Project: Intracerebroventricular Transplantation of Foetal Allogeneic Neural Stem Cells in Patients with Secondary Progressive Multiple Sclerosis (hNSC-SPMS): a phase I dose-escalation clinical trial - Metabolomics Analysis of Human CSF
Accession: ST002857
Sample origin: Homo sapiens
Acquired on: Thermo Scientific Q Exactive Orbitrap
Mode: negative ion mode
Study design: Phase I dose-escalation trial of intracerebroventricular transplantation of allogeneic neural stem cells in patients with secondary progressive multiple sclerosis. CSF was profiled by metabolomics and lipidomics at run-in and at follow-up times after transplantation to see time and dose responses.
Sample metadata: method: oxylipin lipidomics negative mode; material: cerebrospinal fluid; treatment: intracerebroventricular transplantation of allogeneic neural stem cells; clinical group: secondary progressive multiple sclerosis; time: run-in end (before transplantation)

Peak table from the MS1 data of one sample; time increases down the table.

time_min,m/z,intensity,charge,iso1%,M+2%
1.82,204.0888,2.9e4,-,-,-
1.82,212.0937,2.4e4,-,-,-
1.82,213.0254,2.3e4,-,-,-
1.82,184.0621,2.2e4,-,-,-
1.83,146.9603,1.6e5,-,-,-
1.83,119.0603,5.0e4,-,-,-
1.83,193.1090,3.7e4,-,-,-
1.83,232.1202,3.1e4,-,-,-
1.83,387.0977,2.2e4,-,-,-
1.83,154.9953,2.1e4,-,-,-
1.84,206.0820,3.6e4,-,-,-
1.84,183.0664,3.5e4,-,-,-
1.84,122.0712,2.7e4,-,-,-
1.84,258.1361,2.7e4,-,-,-
1.84,196.1087,6.3e4,-,-,-
1.84,245.1042,3.8e4,-,-,-
1.84,147.9567,3.7e4,-,-,-
1.84,179.0708,2.2e4,-,-,-
1.85,120.0556,3.3e5,1,7,-
1.85,150.0664,2.9e5,-,-,-
1.85,164.0822,1.8e5,-,-,-
1.85,205.1091,9.7e4,-,-,-
1.85,191.0933,9.5e4,-,-,-
1.85,105.0446,8.0e4,-,-,-
1.85,147.9203,6.7e4,-,-,-
1.85,134.0713,4.6e4,-,-,-
1.85,161.0825,4.0e4,-,-,-
1.85,198.0780,3.5e4,-,-,-
1.85,213.0772,3.4e4,-,-,-
1.85,200.0936,2.8e4,-,-,-
1.85,207.1248,2.7e4,-,-,-
1.85,118.9316,2.7e4,-,-,-
1.85,228.0890,2.6e4,-,-,-
1.85,131.0432,2.5e4,-,-,-
1.85,199.0617,2.4e4,-,-,-
1.85,210.0781,2.4e4,-,-,-
1.85,327.9225,2.2e4,-,-,-
1.85,162.0777,2.1e4,-,-,-
1.86,127.0866,2.1e5,-,-,-
1.86,159.0668,1.2e5,-,-,-
1.86,171.0669,1.1e5,-,-,-
1.86,149.9360,1.1e5,-,-,-
1.86,114.9329,9.1e4,-,-,-
1.86,146.0715,8.7e4,-,-,-
1.86,202.0982,5.7e4,-,-,-
1.86,216.0889,3.8e4,-,-,-
1.86,231.1249,3.7e4,-,-,-
1.86,259.1200,3.4e4,-,-,-
1.86,223.1199,2.8e4,-,-,-
1.86,256.1206,2.7e4,-,-,-
1.86,218.1045,2.6e4,-,-,-
1.86,214.0733,2.6e4,-,-,-
1.86,169.0502,2.3e4,-,-,-
1.86,186.0667,2.2e4,-,-,-
1.86,225.0074,2.2e5,-,-,-
1.86,215.0930,6.9e4,-,-,-
1.86,219.1249,3.5e4,-,-,-
1.86,165.0549,2.8e4,-,-,-
1.86,500.0906,2.2e4,-,-,-
1.87,147.0667,1.1e5,-,-,-
1.87,186.0779,5.3e4,-,-,-
1.87,226.0067,2.7e4,-,-,-
1.88,217.1092,1.0e5,-,-,-
1.88,236.0931,3.0e4,-,-,-
1.88,242.1047,2.6e4,-,-,-
1.88,174.0773,2.5e4,-,-,-
1.88,196.9715,2.3e4,-,-,-
1.88,174.8633,2.1e4,-,-,-
1.88,203.0934,9.8e4,-,-,-
1.88,229.1092,7.2e4,-,-,-
1.88,194.9733,4.4e4,-,-,-
1.88,174.8865,2.4e4,-,-,-
1.88,180.9233,2.1e4,-,-,-
1.89,211.0973,9.4e4,-,-,-
1.89,118.9257,8.0e4,-,-,-
1.89,277.0696,5.1e4,-,-,-
1.90,193.9262,8.3e4,-,-,-
1.90,176.0922,4.2e4,-,-,-
1.90,136.8935,4.0e4,-,-,-
1.90,175.0870,2.2e4,-,-,-
1.90,117.9275,3.0e5,-,-,-
1.90,190.0981,9.1e4,-,-,-
1.90,275.1515,2.7e4,-,-,-
1.90,180.1136,2.2e4,-,-,-
1.90,114.0742,2.1e4,-,-,-
1.91,397.8887,2.2e4,-,-,-
1.92,160.0872,2.1e4,-,-,-
1.92,144.9225,4.8e4,-,-,-
1.94,192.9283,7.2e4,-,-,-
1.94,243.0181,5.8e4,-,-,-
1.94,225.0738,2.8e4,-,-,-
1.94,328.9041,2.1e4,-,-,-
1.94,157.0861,1.8e5,-,-,-
1.94,191.9467,4.5e4,-,-,-
1.94,216.8535,4.3e4,-,-,-
1.95,127.0753,2.5e4,-,-,-
1.96,261.1351,4.7e4,-,-,-
1.98,146.9224,8.2e4,-,-,-
2.00,147.0289,2.1e4,-,-,-
2.02,155.1068,3.4e4,-,-,-
